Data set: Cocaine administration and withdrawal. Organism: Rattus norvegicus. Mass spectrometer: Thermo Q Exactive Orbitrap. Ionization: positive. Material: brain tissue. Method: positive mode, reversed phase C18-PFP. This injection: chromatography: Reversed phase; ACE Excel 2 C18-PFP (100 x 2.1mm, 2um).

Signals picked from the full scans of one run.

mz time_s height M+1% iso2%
189.2 48 4.4e4 - -
811.9 48 3.3e4 20 -
757.9 48 3.2e4 - -
504.0 49 4.7e4 - -
594.1 49 4.2e4 - -
348.9 49 4.2e4 24 -
429.0 49 3.9e4 - -
428.3 49 3.8e4 - -
990.6 49 3.5e4 - -
678.9 49 1.4e5 22 -
203.2 49 1.1e5 - -
171.2 49 1.0e5 - -
276.3 49 4.9e4 - -
325.0 49 4.1e4 - -
577.4 49 4.0e4 37 -
131.1 49 3.7e4 - -
365.3 49 3.3e4 - -
810.0 50 1.1e5 30 -
521.3 50 8.5e4 - -
672.0 50 3.8e4 21 -
486.1 50 3.6e4 - -
473.0 50 4.2e4 38 -
322.9 50 3.2e4 - -
123.1 51 1.3e5 - -
192.1 51 5.4e4 - -
212.2 51 5.1e4 - -
246.2 52 3.8e4 - -
295.1 52 3.6e4 - -
391.1 52 4.1e4 - -
135.1 52 3.9e4 - -
251.2 52 3.4e4 - -
351.2 53 7.5e4 25 30
130.2 53 6.6e4 - -
683.3 53 1.4e5 - -
129.2 53 9.7e4 - -
648.8 53 8.9e4 23 6
764.7 53 7.2e4 26 26
720.0 53 4.6e4 26 13
666.2 54 1.3e5 - -
180.1 54 8.1e4 - -
267.2 54 8.6e4 18 -
143.2 54 4.5e4 - -
337.2 54 3.6e4 19 -
219.1 54 1.5e5 16 -
249.2 54 1.2e5 18 -
212.1 55 3.3e4 - -
433.4 55 4.7e4 - -
391.1 55 4.5e4 31 -
194.2 55 4.2e4 - -
434.0 56 1.4e5 18 9
277.3 56 8.6e4 - -
416.8 56 6.9e4 18 -
736.4 56 6.1e4 44 -
257.1 56 4.7e4 - -
576.7 56 4.4e4 20 -
224.1 56 3.6e4 - -
141.2 56 9.7e4 15 -
348.2 56 4.0e4 - -
256.2 56 3.7e4 - -
154.1 56 9.6e4 - -
260.2 56 6.0e4 - -
463.7 56 4.9e4 - -
720.0 56 3.3e4 - -
207.1 57 1.2e5 19 -
534.0 57 7.3e4 22 -
247.2 57 3.9e4 - -
209.2 57 4.5e4 - -
209.9 58 1.3e5 16 -
158.7 58 6.3e4 - -
521.8 58 3.8e4 54 -
280.0 58 3.5e4 - -
177.2 58 3.6e4 - -
318.9 58 3.4e4 - -
360.5 58 1.2e5 15 -
388.8 58 5.5e4 16 -
311.9 59 7.3e4 - -
265.1 59 6.4e4 29 19
212.1 59 6.2e4 - -
233.1 59 5.8e4 - -
261.9 60 6.9e4 31 24
157.1 60 5.2e4 - -
182.0 60 3.2e4 - -
219.1 60 1.4e5 17 12
286.1 60 4.0e4 30 -
946.0 61 6.6e4 64 23
223.2 61 4.4e4 - -
855.7 61 3.4e4 - -
238.2 61 3.2e4 - -
148.1 61 8.7e4 - -
882.0 61 6.2e4 - -
273.9 61 4.6e4 - -
164.1 61 3.6e4 - -
225.1 61 3.2e4 - -
810.8 63 1.1e5 20 10
454.2 63 7.6e4 24 -
641.7 63 6.4e4 32 -
227.5 63 6.2e4 - -
247.1 63 5.3e4 - -
648.8 63 3.7e4 35 -
811.8 63 3.2e4 35 9
167.1 63 9.5e4 - -
242.2 63 3.5e4 - -
184.2 64 3.3e4 - -
279.8 64 7.2e4 - -
168.2 64 6.2e4 - -
252.2 64 5.2e4 - -
229.9 64 5.0e4 - -
313.8 64 4.5e4 31 12
109.1 65 1.1e5 - -
203.1 65 1.1e5 - -
108.2 65 8.3e4 - -
192.2 65 4.4e4 - -
883.0 65 3.1e4 - -
996.6 65 7.4e4 - -
185.1 66 1.5e5 - -
352.9 66 1.1e5 31 -
673.5 66 7.2e4 29 -
505.6 66 5.8e4 22 -
857.8 66 5.3e4 27 -
369.9 66 5.0e4 - -
849.0 66 4.5e4 36 -
927.7 66 4.4e4 59 -
919.0 66 4.4e4 - -
521.4 66 4.0e4 32 -
371.1 66 3.7e4 - -
941.3 66 3.3e4 76 -
839.5 66 5.1e4 81 -
840.1 66 4.7e4 - -
981.1 66 4.0e4 86 -
671.0 66 5.5e4 - -
107.2 67 1.4e5 - -
672.0 67 1.3e5 - -
136.1 67 9.4e4 - -
212.8 67 8.6e4 - -
908.7 67 8.1e4 - -
487.6 67 6.7e4 - -
823.9 67 5.1e4 - -
433.4 67 4.1e4 - -
899.5 67 4.0e4 46 -
304.0 67 4.0e4 - -
296.9 67 8.7e4 - -
294.0 67 8.1e4 - -
298.8 67 7.9e4 - -
133.2 67 5.7e4 - -
210.0 67 4.0e4 - -
983.9 67 3.8e4 56 -
988.9 67 3.4e4 - -
316.9 68 1.2e5 19 22
300.0 68 9.2e4 - -
261.2 68 8.6e4 - -
286.0 68 8.2e4 12 -
333.9 68 5.5e4 19 -
289.0 68 4.4e4 - -
316.2 68 3.5e4 - -
454.1 68 6.5e4 34 -
215.2 68 6.0e4 - -
497.5 68 4.0e4 32 -
285.3 68 3.2e4 - -
250.1 69 1.1e5 27 23
415.7 69 1.1e5 - -
273.1 69 8.7e4 - -
258.1 69 6.6e4 - -
262.2 69 5.6e4 - -
216.1 69 3.6e4 - -
350.0 69 3.6e4 - -
113.2 69 6.3e4 - -
189.2 69 4.5e4 - -
88.2 70 1.2e5 - -
80.3 71 4.7e4 - -
217.1 72 3.5e4 - -
324.0 72 1.1e5 - -
594.2 72 6.4e4 - -
286.4 72 5.0e4 - -
596.5 72 3.6e4 29 -
238.2 73 3.1e4 - -
738.7 73 1.1e5 - -
675.8 73 9.8e4 20 -
211.1 73 5.8e4 - -
684.4 73 5.1e4 57 -
657.9 73 1.4e5 27 -
657.3 73 7.4e4 - -
677.6 73 3.7e4 - -
739.8 74 9.9e4 16 -
175.2 74 3.4e4 - -
729.9 74 7.3e4 37 -
460.0 74 7.1e4 23 -
341.9 74 6.6e4 19 -
811.0 74 6.0e4 58 -
349.2 74 4.4e4 - -
177.9 74 4.0e4 - -
819.4 74 3.8e4 - -
999.4 75 1.0e5 - -
918.0 75 1.0e5 32 17
904.5 75 7.7e4 92 24
892.0 75 4.9e4 86 -
325.1 75 4.3e4 - -
911.2 75 4.2e4 - -
738.2 75 4.1e4 - -
984.9 75 3.2e4 - -
918.4 75 1.5e5 22 16
